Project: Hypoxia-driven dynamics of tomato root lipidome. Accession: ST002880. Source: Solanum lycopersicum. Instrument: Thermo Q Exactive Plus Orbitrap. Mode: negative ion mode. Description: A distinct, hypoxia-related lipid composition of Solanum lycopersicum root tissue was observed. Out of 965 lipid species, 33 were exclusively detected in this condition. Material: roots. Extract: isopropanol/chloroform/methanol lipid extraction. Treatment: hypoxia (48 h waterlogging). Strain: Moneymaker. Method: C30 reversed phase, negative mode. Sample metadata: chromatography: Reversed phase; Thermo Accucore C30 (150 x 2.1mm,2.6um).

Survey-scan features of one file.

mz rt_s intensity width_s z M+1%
239.0595 1320 1.2e5 11 - -
313.0787 1320 6.9e4 10 - -
716.5972 1320 5.7e4 8 - -
112.9875 1322 1.9e5 185 - -
223.0280 1322 7.0e4 13 - -
112.9449 1325 2.1e5 48 - -
900.6704 1327 5.7e5 10 1 57
854.6290 1327 8.6e4 11 - -
133.9224 1328 6.1e5 10 - -
340.2364 1328 5.6e5 94 - -
116.9691 1328 6.7e4 27 - -
127.0387 1328 5.5e4 10 - -
881.6516 1332 4.6e5 11 1 58
884.6847 1332 1.7e5 11 1 60
843.6361 1333 9.8e4 11 1 55
146.9222 1335 3.5e5 43 - -
868.6435 1335 7.0e4 10 1 49
855.6351 1336 2.6e5 10 1 47
384.2628 1338 1.5e5 93 - -
115.9151 1338 1.5e5 24 - -
158.9675 1338 1.3e5 80 - -
197.0813 1338 6.2e4 21 - -
111.0075 1338 5.6e4 34 - -
142.9279 1340 5.4e5 91 - -
812.6177 1340 4.1e5 10 1 49
112.9803 1340 2.2e5 11 - -
415.2241 1340 2.1e5 110 1 31
698.6307 1340 1.6e5 11 1 46
144.9282 1340 6.4e4 21 - -
191.1071 1340 6.0e4 145 - -
100.9245 1341 5.1e5 8 - -
113.0230 1341 2.9e5 30 - -
115.9594 1341 1.3e5 35 - -
159.0389 1341 1.2e5 32 - -
116.9237 1341 1.1e5 81 - -
116.9677 1341 8.2e4 35 - -
112.9977 1341 8.0e4 43 - -
260.8992 1341 7.4e4 24 - -
158.8920 1341 7.3e4 26 - -
334.8547 1343 1.7e5 22 - -
201.8584 1343 1.7e5 22 - -
158.9814 1343 1.3e5 24 - -
977.7416 1343 1.2e5 10 - -
332.8554 1343 1.1e5 16 - -
130.0497 1343 5.6e4 62 - -
259.9007 1344 2.8e5 21 - -
199.8504 1344 2.0e5 22 - -
117.9237 1344 1.8e5 83 - -
353.2124 1344 1.6e5 302 - -
303.8986 1344 1.5e5 18 - -
338.8578 1344 1.2e5 19 - -
124.9902 1344 7.1e4 16 - -
178.8825 1344 6.2e4 40 - -
222.8778 1346 3.7e5 80 - -
597.1889 1346 3.1e5 90 1 41
161.8930 1346 9.4e4 287 - -
257.9084 1346 6.8e4 38 - -
417.8762 1346 6.7e4 13 - -
112.9808 1348 1.9e5 8 - -
644.1807 1348 1.8e5 48 1 41
950.7219 1348 7.4e4 13 - -
117.9178 1349 6.2e5 58 - -
437.2058 1349 2.2e5 77 - -
333.8561 1349 1.5e5 22 - -
332.8268 1349 7.4e4 18 - -
551.1989 1351 2.0e5 66 - -
407.1689 1351 1.2e5 42 - -
583.1364 1351 1.1e5 18 - -
212.8490 1351 8.1e4 26 - -
284.8671 1351 5.7e4 40 - -
100.9245 1352 5.1e5 24 - -
112.9463 1352 1.6e5 19 - -
115.9609 1352 1.1e5 13 - -
159.0411 1352 1.1e5 13 - -
341.2398 1352 9.1e4 38 - -
116.9692 1352 7.3e4 14 - -
100.9447 1352 7.1e4 29 - -
134.9206 1354 2.0e5 46 - -
888.6706 1354 9.1e4 11 1 41
434.3723 1354 8.5e4 67 - -
843.6359 1357 2.7e5 10 1 54
976.7380 1357 2.4e5 11 1 74
146.9222 1362 3.2e5 29 - -
740.6415 1362 2.9e5 11 1 51
127.0388 1362 8.1e4 51 - -
854.6187 1364 1.9e5 13 1 68
698.6310 1364 1.3e5 11 1 50
808.6296 1365 1.3e5 11 1 54
112.9801 1367 2.3e5 50 - -
629.1268 1367 7.5e4 8 1 38
765.6253 1368 1.4e5 10 1 74
811.6310 1368 9.0e4 10 - -
158.8921 1368 7.8e4 18 - -
112.9452 1370 2.0e5 27 - -
916.7102 1370 1.8e5 16 1 60
274.8959 1370 9.3e4 26 - -
159.0413 1370 7.5e4 22 - -
233.9304 1370 6.4e4 90 - -
234.9291 1370 6.2e4 24 - -
158.9817 1372 1.2e5 24 - -
